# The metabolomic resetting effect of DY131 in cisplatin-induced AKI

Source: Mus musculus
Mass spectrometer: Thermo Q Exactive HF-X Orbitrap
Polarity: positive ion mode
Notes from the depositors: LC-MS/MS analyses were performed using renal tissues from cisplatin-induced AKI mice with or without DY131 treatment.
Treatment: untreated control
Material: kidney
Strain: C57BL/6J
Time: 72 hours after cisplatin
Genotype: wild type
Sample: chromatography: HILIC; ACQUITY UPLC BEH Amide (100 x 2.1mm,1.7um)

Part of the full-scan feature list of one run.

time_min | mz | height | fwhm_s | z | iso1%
0.54 | 428.4 | 5.4e5 | 3 | - | -
0.54 | 335.0 | 4.8e5 | 5 | - | -
0.57 | 338.3 | 3.5e6 | 4 | - | -
0.57 | 282.3 | 2.8e6 | 3 | 1 | 21
0.57 | 226.2 | 1.7e6 | 4 | 1 | 12
0.57 | 646.6 | 1.1e6 | 4 | 1 | 41
0.57 | 628.6 | 1.1e6 | 4 | - | -
0.57 | 485.3 | 8.3e5 | 3 | 1 | 36
0.57 | 394.4 | 7.7e5 | 3 | - | -
0.57 | 630.6 | 5.9e5 | 4 | 1 | 38
0.57 | 209.2 | 5.8e5 | 5 | - | -
0.57 | 648.6 | 5.0e5 | 4 | - | -
0.57 | 108.1 | 4.4e5 | 4 | - | -
0.58 | 536.5 | 6.4e6 | 3 | 1 | 38
0.58 | 519.5 | 4.3e6 | 3 | - | -
0.58 | 520.5 | 3.5e6 | 3 | 1 | 38
0.58 | 145.1 | 2.4e6 | 4 | - | -
0.58 | 538.5 | 2.0e6 | 3 | - | -
0.58 | 172.1 | 2.0e6 | 5 | 1 | 11
0.58 | 146.1 | 1.4e6 | 4 | - | -
0.58 | 262.3 | 1.3e6 | 3 | 1 | 22
0.58 | 170.1 | 8.7e5 | 4 | - | -
0.58 | 109.1 | 8.5e5 | 4 | - | -
0.58 | 256.3 | 7.7e5 | 3 | 1 | 18
0.58 | 188.1 | 5.9e5 | 5 | - | -
0.58 | 153.1 | 5.3e5 | 4 | - | -
0.58 | 130.1 | 4.8e5 | 4 | 1 | 17
0.58 | 352.3 | 4.2e5 | 3 | - | -
0.60 | 298.3 | 2.0e6 | 5 | 1 | 21
0.60 | 280.3 | 1.6e6 | 4 | 1 | 19
0.60 | 127.1 | 8.8e5 | 4 | - | -
0.60 | 294.2 | 7.4e5 | 3 | - | -
0.60 | 297.3 | 6.2e5 | 4 | - | -
0.60 | 279.2 | 5.7e5 | 4 | - | -
0.60 | 372.2 | 4.6e5 | 10 | - | -
0.61 | 337.3 | 4.7e6 | 3 | - | -
0.61 | 386.3 | 4.2e6 | 3 | 1 | 40
0.61 | 180.1 | 3.9e6 | 5 | 1 | 10
0.61 | 339.3 | 2.5e6 | 3 | - | -
0.61 | 228.2 | 2.4e6 | 5 | 1 | 13
0.61 | 120.1 | 1.7e6 | 4 | - | -
0.61 | 361.3 | 1.3e6 | 5 | - | -
0.61 | 86.1 | 9.8e5 | 3 | - | -
0.61 | 482.4 | 9.0e5 | 3 | - | -
0.61 | 211.2 | 5.4e5 | 3 | - | -
0.61 | 147.1 | 4.8e5 | 3 | - | -
0.61 | 118.1 | 4.7e5 | 6 | - | -
0.61 | 112.1 | 4.2e5 | 5 | - | -
0.63 | 288.3 | 5.2e6 | 4 | 1 | 19
0.63 | 344.3 | 3.0e6 | 5 | - | -
0.63 | 316.3 | 2.0e6 | 3 | - | -
0.63 | 132.1 | 1.8e6 | 4 | - | -
0.63 | 169.1 | 1.7e6 | 4 | - | -
0.63 | 603.5 | 1.4e6 | 5 | - | -
0.63 | 184.1 | 1.2e6 | 7 | - | -
0.63 | 164.1 | 1.0e6 | 4 | - | -
0.63 | 208.2 | 7.0e5 | 3 | - | -
0.63 | 245.2 | 5.9e5 | 3 | - | -
0.63 | 191.1 | 4.7e5 | 4 | - | -
0.63 | 155.1 | 4.5e5 | 5 | - | -
0.63 | 203.1 | 4.1e5 | 4 | - | -
0.63 | 196.1 | 3.9e5 | 5 | - | -
0.64 | 792.6 | 8.4e7 | 5 | 1 | 49
0.64 | 818.6 | 1.8e7 | 4 | 1 | 53
0.64 | 834.6 | 1.2e7 | 4 | 1 | 54
0.64 | 816.6 | 8.1e6 | 4 | 1 | 57
0.64 | 832.6 | 7.2e6 | 5 | 1 | 53
0.64 | 830.6 | 5.3e6 | 5 | 1 | 49
0.64 | 790.6 | 4.5e6 | 6 | 1 | 51
0.64 | 814.6 | 2.4e6 | 4 | - | -
0.64 | 102.1 | 1.6e6 | 4 | - | -
0.64 | 854.6 | 1.4e6 | 4 | - | -
0.64 | 74.1 | 4.5e5 | 28 | - | -
0.66 | 806.6 | 7.7e7 | 6 | 1 | 50
0.66 | 810.6 | 1.1e7 | 5 | 1 | 50
0.66 | 764.6 | 2.7e6 | 7 | 1 | 50
0.66 | 766.6 | 2.2e6 | 6 | 1 | 50
0.66 | 768.6 | 2.0e6 | 7 | 1 | 49
0.66 | 778.6 | 1.9e6 | 6 | 1 | 47
0.66 | 774.5 | 1.6e6 | 7 | 1 | 56
0.66 | 748.5 | 1.1e6 | 10 | 1 | 62
0.66 | 772.5 | 8.0e5 | 6 | 1 | 56
0.67 | 782.6 | 2.1e7 | 9 | 1 | 47
0.67 | 804.5 | 1.7e6 | 8 | 1 | 47
0.69 | 780.5 | 1.5e6 | 11 | - | -
0.75 | 385.3 | 5.4e5 | 6 | 1 | 30
0.79 | 122.1 | 1.6e6 | 12 | - | -
0.79 | 169.1 | 9.7e5 | 5 | - | -
0.81 | 128.1 | 6.3e6 | 5 | 1 | 7
0.81 | 104.1 | 2.4e6 | 4 | - | -
0.84 | 90.1 | 8.0e5 | 3 | - | -
0.84 | 173.1 | 7.8e5 | 5 | 1 | 11
0.84 | 87.1 | 5.7e5 | 5 | - | -
0.85 | 134.1 | 1.0e6 | 5 | - | -
0.87 | 90.1 | 2.0e6 | 3 | - | -
0.87 | 175.1 | 8.7e5 | 5 | 1 | 13
0.87 | 144.1 | 5.8e5 | 11 | - | -
0.91 | 87.0 | 6.9e5 | 11 | - | -
0.93 | 108.1 | 5.3e6 | 12 | 1 | 5
0.93 | 125.1 | 2.3e6 | 14 | - | -
0.96 | 316.3 | 6.5e5 | 4 | 1 | 21
0.99 | 288.3 | 2.1e6 | 4 | - | -
0.99 | 104.1 | 4.9e5 | 5 | - | -
1.00 | 134.1 | 7.6e6 | 5 | 1 | 6
1.00 | 784.6 | 6.7e6 | 16 | 1 | 39
1.00 | 119.1 | 2.7e6 | 5 | - | -
1.00 | 80.0 | 1.4e6 | 4 | - | -
1.00 | 745.6 | 3.9e5 | 8 | - | -
1.02 | 123.1 | 6.0e8 | 5 | 1 | 7
1.02 | 786.6 | 4.3e6 | 15 | 1 | 44
1.02 | 164.1 | 4.3e6 | 5 | 1 | 10
1.02 | 814.6 | 1.3e6 | 15 | - | -
1.02 | 746.6 | 7.3e5 | 13 | 1 | 48
1.02 | 96.0 | 7.2e5 | 5 | - | -
1.02 | 127.1 | 5.7e5 | 4 | - | -
1.02 | 744.6 | 4.7e5 | 19 | - | -
1.03 | 758.6 | 1.6e7 | 13 | 1 | 46
1.03 | 760.6 | 7.3e6 | 13 | 1 | 49
1.03 | 816.6 | 4.6e6 | 12 | 1 | 52
1.03 | 734.6 | 4.0e6 | 19 | 1 | 49
1.03 | 120.1 | 1.2e6 | 5 | - | -
1.03 | 854.6 | 8.8e5 | 9 | 1 | 52
1.03 | 756.6 | 8.3e5 | 16 | - | -
1.05 | 818.6 | 9.8e6 | 11 | 1 | 53
1.05 | 830.6 | 2.1e6 | 51 | 1 | 50
1.05 | 577.5 | 1.7e6 | 5 | 1 | 41
1.05 | 774.5 | 1.4e6 | 37 | 1 | 48
1.05 | 732.6 | 1.0e6 | 13 | 1 | 50
1.05 | 246.2 | 8.3e5 | 13 | - | -
1.05 | 741.5 | 6.3e5 | 19 | - | -
1.05 | 750.5 | 5.2e5 | 69 | - | -
1.06 | 834.6 | 5.8e6 | 36 | 1 | 53
1.06 | 832.6 | 3.5e6 | 36 | 1 | 56
1.06 | 790.6 | 2.2e6 | 38 | - | -
1.06 | 130.1 | 1.9e6 | 6 | - | -
1.08 | 792.6 | 3.4e7 | 58 | - | -
1.08 | 794.6 | 5.1e6 | 58 | - | -
1.08 | 344.3 | 4.7e5 | 7 | - | -
1.11 | 772.5 | 5.7e5 | 39 | - | -
1.12 | 114.1 | 2.8e6 | 15 | 1 | 6
1.12 | 791.6 | 1.0e6 | 35 | - | -
1.14 | 793.6 | 1.6e7 | 58 | - | -
1.15 | 812.6 | 9.9e5 | 20 | - | -
1.15 | 86.1 | 7.9e5 | 5 | - | -
1.15 | 144.1 | 7.4e5 | 5 | - | -
1.18 | 778.6 | 8.2e5 | 36 | - | -
1.29 | 110.1 | 5.4e5 | 42 | - | -
1.32 | 795.6 | 8.9e5 | 12 | - | -
1.33 | 111.1 | 6.9e6 | 40 | - | -
1.35 | 147.1 | 1.2e6 | 7 | - | -
1.35 | 804.5 | 7.6e5 | 12 | - | -
1.36 | 814.6 | 7.1e5 | 12 | - | -
1.38 | 780.5 | 1.1e6 | 16 | - | -
1.39 | 282.3 | 1.6e6 | 5 | 1 | 18
1.39 | 300.3 | 1.1e6 | 5 | 1 | 24
1.41 | 779.6 | 3.9e5 | 34 | - | -
1.42 | 153.1 | 1.6e6 | 7 | 1 | 11
1.42 | 781.6 | 4.7e5 | 14 | - | -
1.45 | 280.3 | 7.0e5 | 5 | 1 | 21
1.45 | 298.3 | 6.6e5 | 4 | - | -
1.50 | 161.1 | 7.8e5 | 8 | - | -
1.50 | 144.1 | 4.2e5 | 8 | - | -
1.53 | 250.1 | 4.1e6 | 8 | 1 | 10
1.59 | 298.1 | 4.6e6 | 11 | 1 | 11
1.59 | 136.1 | 1.8e6 | 13 | - | -
1.62 | 130.1 | 1.4e6 | 29 | - | -
1.66 | 87.1 | 6.8e5 | 16 | - | -
1.73 | 86.1 | 4.7e5 | 17 | - | -
1.74 | 791.6 | 6.9e5 | 13 | - | -
1.77 | 812.6 | 8.9e5 | 43 | - | -
1.77 | 795.6 | 8.0e5 | 8 | - | -
1.77 | 804.5 | 7.0e5 | 25 | 1 | 57
1.80 | 778.6 | 7.0e5 | 32 | 1 | 47
1.82 | 86.1 | 3.9e5 | 46 | - | -
1.86 | 84.1 | 4.0e5 | 39 | - | -
1.92 | 780.5 | 1.2e6 | 42 | - | -
1.92 | 246.2 | 8.9e5 | 19 | 1 | 15
1.92 | 724.5 | 7.9e5 | 83 | 1 | 47
1.95 | 795.6 | 6.9e5 | 8 | - | -
2.06 | 766.5 | 1.7e6 | 44 | - | -
2.13 | 795.6 | 4.3e5 | 8 | - | -
2.15 | 244.3 | 3.9e5 | 4 | - | -
2.15 | 791.5 | 3.9e5 | 12 | - | -
2.16 | 740.5 | 2.0e6 | 45 | - | -
2.24 | 741.5 | 9.4e5 | 44 | - | -
2.25 | 787.6 | 1.9e6 | 47 | - | -
2.28 | 756.6 | 1.0e6 | 32 | - | -
2.28 | 744.6 | 6.3e5 | 32 | 1 | 44
2.30 | 786.6 | 4.3e6 | 45 | - | -
2.30 | 87.1 | 5.6e5 | 4 | - | -
2.34 | 746.6 | 9.0e5 | 38 | - | -
2.37 | 758.6 | 1.9e7 | 33 | 1 | 45
2.37 | 788.6 | 1.0e6 | 48 | 1 | 38
2.37 | 757.6 | 4.7e5 | 15 | - | -
2.39 | 760.6 | 1.0e7 | 33 | 1 | 39
2.39 | 720.6 | 4.1e5 | 25 | - | -
2.41 | 732.6 | 2.0e6 | 26 | 1 | 46
2.41 | 145.0 | 9.3e5 | 39 | - | -
2.41 | 742.5 | 5.3e5 | 34 | - | -
2.41 | 147.0 | 4.0e5 | 29 | - | -
2.42 | 734.6 | 1.2e7 | 24 | 1 | 45
2.42 | 87.1 | 6.8e5 | 21 | - | -
2.42 | 747.6 | 4.7e5 | 29 | - | -
2.48 | 706.5 | 6.5e5 | 19 | 1 | 39
2.54 | 136.1 | 7.8e5 | 21 | - | -
2.56 | 137.0 | 6.0e5 | 9 | - | -
2.56 | 101.1 | 5.2e5 | 62 | - | -
2.57 | 204.1 | 6.3e5 | 12 | 1 | 11
2.59 | 191.1 | 5.8e5 | 5 | 1 | 9
2.60 | 181.0 | 8.3e5 | 23 | - | -
2.62 | 170.1 | 5.6e5 | 7 | - | -
2.63 | 864.6 | 9.0e5 | 5 | 1 | 59
2.63 | 368.4 | 4.0e5 | 6 | 1 | 27
2.65 | 878.6 | 6.0e5 | 5 | 1 | 51
2.66 | 816.6 | 1.2e7 | 8 | 1 | 51
2.66 | 854.6 | 2.0e6 | 7 | 1 | 59
2.68 | 814.6 | 3.9e6 | 6 | - | -
2.68 | 385.3 | 4.0e5 | 10 | 1 | 29
2.69 | 774.5 | 7.7e6 | 5 | 1 | 44
2.69 | 776.6 | 2.7e6 | 6 | 1 | 40
2.69 | 858.6 | 4.1e5 | 6 | 1 | 58
2.71 | 818.6 | 2.5e7 | 6 | 1 | 55
2.71 | 772.5 | 2.8e6 | 6 | 1 | 48
2.71 | 750.5 | 1.9e6 | 7 | 1 | 39
2.71 | 752.6 | 1.3e6 | 9 | 1 | 59
2.71 | 147.0 | 4.0e5 | 11 | - | -
2.71 | 860.6 | 3.9e5 | 5 | 1 | 61
2.72 | 834.6 | 2.0e7 | 5 | 1 | 51
2.72 | 832.6 | 1.2e7 | 5 | 1 | 56
2.72 | 748.5 | 5.0e6 | 7 | 1 | 48
2.72 | 256.3 | 4.2e5 | 6 | - | -
2.74 | 830.6 | 6.9e6 | 6 | 1 | 51
2.75 | 792.6 | 1.3e8 | 6 | 1 | 49
2.75 | 810.6 | 2.3e7 | 6 | 1 | 46
2.75 | 790.6 | 5.0e6 | 9 | 1 | 48
2.75 | 724.5 | 3.2e6 | 8 | 1 | 41
2.77 | 806.6 | 1.8e8 | 4 | 1 | 52
2.77 | 778.6 | 4.2e6 | 5 | 1 | 46
2.77 | 804.5 | 3.6e6 | 4 | 1 | 47
2.77 | 184.1 | 1.7e6 | 14 | - | -
2.80 | 782.6 | 7.8e7 | 4 | 1 | 46
2.80 | 766.5 | 8.7e6 | 4 | 1 | 53
2.80 | 838.6 | 7.7e5 | 7 | - | -
2.80 | 625.5 | 6.1e5 | 4 | 1 | 47
2.81 | 768.6 | 1.4e7 | 4 | 1 | 46
2.81 | 764.5 | 8.2e6 | 6 | 1 | 47
2.81 | 780.5 | 5.9e6 | 6 | - | -
2.81 | 813.6 | 1.2e6 | 6 | - | -
2.81 | 627.5 | 1.1e6 | 4 | 1 | 46
2.83 | 784.6 | 3.5e7 | 5 | 1 | 47
2.83 | 786.6 | 2.7e7 | 5 | 1 | 42
2.83 | 623.5 | 5.1e5 | 4 | - | -
2.84 | 740.5 | 1.2e7 | 4 | 1 | 45
2.84 | 599.5 | 1.3e6 | 4 | 1 | 36
2.84 | 772.6 | 1.2e6 | 4 | - | -
2.84 | 774.6 | 6.3e5 | 5 | 1 | 42
2.84 | 822.6 | 4.3e5 | 6 | 1 | 63
2.86 | 758.6 | 1.2e8 | 5 | 1 | 45
2.86 | 760.6 | 6.2e7 | 5 | 1 | 38
2.86 | 756.6 | 5.4e6 | 5 | 1 | 47
2.86 | 746.6 | 4.8e6 | 5 | 1 | 47
2.86 | 744.6 | 3.5e6 | 5 | 1 | 46
2.89 | 732.6 | 1.2e7 | 5 | 1 | 45
2.90 | 734.6 | 7.5e7 | 5 | 1 | 46
2.90 | 730.5 | 1.9e6 | 5 | - | -
2.90 | 718.6 | 1.0e6 | 7 | 1 | 44
2.92 | 716.5 | 3.0e6 | 4 | 1 | 37
2.92 | 720.6 | 2.6e6 | 6 | 1 | 47
2.92 | 704.5 | 7.0e5 | 4 | - | -
2.92 | 692.6 | 6.6e5 | 4 | - | -
2.93 | 706.5 | 5.4e6 | 4 | 1 | 39
2.95 | 257.1 | 6.4e6 | 5 | 1 | 12
2.96 | 111.1 | 2.3e6 | 14 | 1 | 15
2.96 | 122.1 | 7.1e5 | 19 | - | -
2.96 | 87.1 | 6.2e5 | 37 | - | -
2.96 | 108.1 | 5.0e5 | 9 | - | -
2.98 | 222.1 | 9.9e5 | 10 | - | -
2.98 | 165.1 | 7.9e5 | 9 | - | -
2.99 | 181.0 | 2.4e6 | 12 | 1 | 7
3.01 | 102.1 | 4.5e5 | 42 | - | -
3.05 | 336.1 | 2.9e6 | 4 | 1 | 16
3.05 | 200.1 | 7.3e5 | 7 | - | -
3.07 | 137.0 | 8.0e8 | 7 | 1 | 5
3.07 | 273.1 | 1.3e7 | 6 | 1 | 12
3.07 | 178.1 | 5.5e6 | 7 | - | -
3.07 | 94.0 | 6.1e5 | 7 | - | -
3.08 | 114.1 | 6.4e7 | 6 | 1 | 4
3.08 | 250.1 | 6.4e6 | 5 | - | -
3.08 | 159.0 | 4.9e6 | 7 | 1 | 20
3.08 | 137.5 | 2.7e6 | 8 | - | -
3.08 | 136.6 | 2.7e6 | 6 | - | -
3.08 | 224.0 | 1.7e6 | 4 | - | -
3.08 | 119.0 | 1.6e6 | 8 | - | -
3.08 | 110.0 | 1.5e6 | 6 | - | -
3.08 | 266.9 | 1.5e6 | 7 | - | -
3.09 | 268.1 | 4.7e8 | 7 | 1 | 11
3.09 | 404.1 | 8.4e6 | 7 | 1 | 17
3.09 | 175.0 | 1.8e6 | 7 | - | -
3.09 | 295.1 | 1.2e6 | 5 | - | -
3.11 | 136.1 | 1.0e8 | 8 | - | -
3.14 | 128.1 | 3.0e6 | 19 | - | -
3.15 | 719.1 | 3.9e5 | 4 | - | -
3.17 | 713.1 | 1.7e6 | 6 | - | -
3.17 | 711.1 | 1.5e6 | 7 | - | -
3.17 | 715.1 | 1.4e6 | 6 | - | -
3.17 | 717.1 | 8.7e5 | 5 | - | -
3.17 | 709.1 | 7.8e5 | 4 | - | -
3.18 | 113.0 | 6.0e5 | 5 | - | -
3.20 | 198.0 | 7.8e5 | 7 | - | -
3.21 | 188.1 | 2.6e6 | 5 | 1 | 8
3.21 | 320.1 | 6.9e5 | 5 | - | -
3.21 | 239.1 | 4.1e5 | 5 | - | -
3.21 | 336.1 | 4.0e5 | 5 | - | -
3.23 | 331.2 | 4.4e6 | 5 | 1 | 15
3.30 | 181.0 | 4.1e6 | 22 | - | -
3.30 | 472.3 | 1.6e6 | 4 | 1 | 28
3.30 | 222.1 | 1.5e6 | 22 | 1 | 11
3.30 | 206.1 | 4.0e5 | 23 | - | -
3.32 | 226.1 | 2.4e6 | 5 | 1 | 9
3.32 | 112.1 | 1.6e6 | 5 | - | -
3.32 | 145.0 | 5.3e5 | 31 | 1 | 9
3.33 | 701.6 | 1.2e7 | 6 | 1 | 43
3.33 | 448.3 | 5.7e6 | 4 | 1 | 29
3.33 | 123.1 | 4.3e6 | 28 | - | -
3.33 | 128.1 | 3.8e6 | 11 | - | -
3.35 | 428.4 | 2.4e6 | 4 | 1 | 30
3.35 | 165.1 | 1.1e6 | 23 | - | -
3.36 | 426.4 | 8.0e6 | 5 | 1 | 26
3.36 | 317.2 | 7.6e5 | 5 | 1 | 13
3.38 | 813.7 | 3.6e6 | 5 | 1 | 52
3.38 | 175.1 | 1.9e6 | 4 | - | -
3.39 | 424.3 | 8.4e6 | 5 | 1 | 24
3.39 | 811.7 | 4.2e6 | 5 | 1 | 51
3.39 | 130.1 | 2.2e6 | 5 | - | -
3.39 | 809.7 | 7.4e5 | 5 | - | -
3.41 | 400.3 | 8.4e6 | 4 | 1 | 25
3.41 | 785.6 | 1.8e6 | 5 | 1 | 52
3.41 | 422.3 | 6.0e5 | 5 | - | -
3.41 | 162.1 | 4.0e5 | 5 | - | -
3.42 | 164.1 | 3.1e6 | 5 | - | -
3.42 | 166.1 | 2.4e6 | 5 | - | -
3.42 | 398.3 | 2.1e6 | 5 | 1 | 28
3.42 | 84.1 | 4.7e5 | 49 | - | -
3.42 | 759.6 | 4.1e5 | 5 | - | -
3.42 | 757.6 | 3.9e5 | 5 | - | -
3.44 | 396.3 | 6.5e5 | 4 | 1 | 27
3.46 | 190.0 | 1.6e6 | 4 | 1 | 10
3.46 | 731.6 | 8.0e5 | 4 | 1 | 49
3.46 | 729.6 | 6.1e5 | 5 | 1 | 48
3.46 | 196.1 | 5.3e5 | 5 | - | -
3.49 | 703.6 | 8.0e7 | 5 | 1 | 43
3.49 | 184.1 | 6.2e6 | 5 | 1 | 4
3.49 | 372.3 | 1.1e6 | 5 | 1 | 22
3.49 | 725.6 | 9.0e5 | 6 | 1 | 35
3.49 | 370.3 | 7.5e5 | 5 | 1 | 20
3.49 | 391.8 | 4.7e5 | 5 | - | -
3.49 | 99.0 | 4.2e5 | 26 | - | -
3.49 | 125.0 | 3.9e5 | 5 | - | -
3.50 | 701.6 | 4.0e7 | 5 | 1 | 43
3.50 | 689.6 | 1.3e6 | 4 | 1 | 44
3.50 | 723.5 | 5.1e5 | 5 | 1 | 44
3.52 | 160.1 | 3.8e6 | 5 | - | -
3.52 | 142.0 | 3.3e6 | 5 | - | -
3.52 | 124.0 | 7.9e5 | 5 | - | -
3.52 | 675.5 | 7.7e5 | 4 | 1 | 48
3.53 | 368.3 | 1.0e6 | 5 | 1 | 26
3.55 | 568.3 | 1.8e7 | 5 | 1 | 34
3.55 | 506.4 | 6.8e5 | 5 | - | -
3.55 | 230.1 | 6.1e5 | 4 | - | -
3.56 | 544.3 | 1.4e7 | 5 | 1 | 31
3.58 | 480.3 | 2.1e6 | 6 | 1 | 28
3.58 | 115.1 | 9.1e5 | 5 | 1 | 7
3.59 | 522.4 | 1.5e7 | 5 | - | -
3.59 | 520.3 | 1.1e7 | 3 | 1 | 50
3.59 | 627.5 | 8.5e6 | 5 | 1 | 44
3.59 | 128.1 | 4.0e6 | 11 | - | -
3.59 | 904.6 | 2.9e6 | 5 | 1 | 51
3.59 | 651.5 | 2.7e6 | 4 | 1 | 43
3.59 | 887.6 | 1.5e6 | 5 | 1 | 52
3.59 | 928.6 | 1.1e6 | 4 | 1 | 59
3.59 | 542.3 | 7.7e5 | 5 | - | -
3.59 | 238.1 | 6.2e5 | 4 | 1 | 11
3.59 | 911.6 | 5.1e5 | 4 | 1 | 44
3.61 | 623.5 | 2.1e6 | 4 | - | -
3.61 | 625.5 | 9.3e5 | 5 | 1 | 45
3.61 | 900.6 | 7.7e5 | 4 | 1 | 58
3.61 | 466.3 | 4.8e5 | 5 | 1 | 26
3.61 | 166.1 | 4.6e5 | 5 | - | -
3.62 | 599.5 | 2.1e6 | 4 | 1 | 48
3.62 | 552.4 | 1.8e6 | 4 | 1 | 30
3.62 | 464.3 | 8.4e5 | 5 | 1 | 20
3.62 | 527.3 | 7.3e5 | 6 | - | -
3.62 | 385.3 | 7.0e5 | 4 | - | -
3.62 | 876.6 | 6.7e5 | 3 | 1 | 52
3.62 | 298.1 | 4.4e5 | 7 | - | -
3.62 | 883.5 | 4.2e5 | 4 | 1 | 43
3.62 | 859.5 | 4.0e5 | 3 | 1 | 58
3.64 | 496.3 | 2.6e7 | 6 | - | -
3.64 | 502.3 | 4.0e6 | 4 | 1 | 26
3.64 | 361.3 | 1.2e6 | 5 | 1 | 20
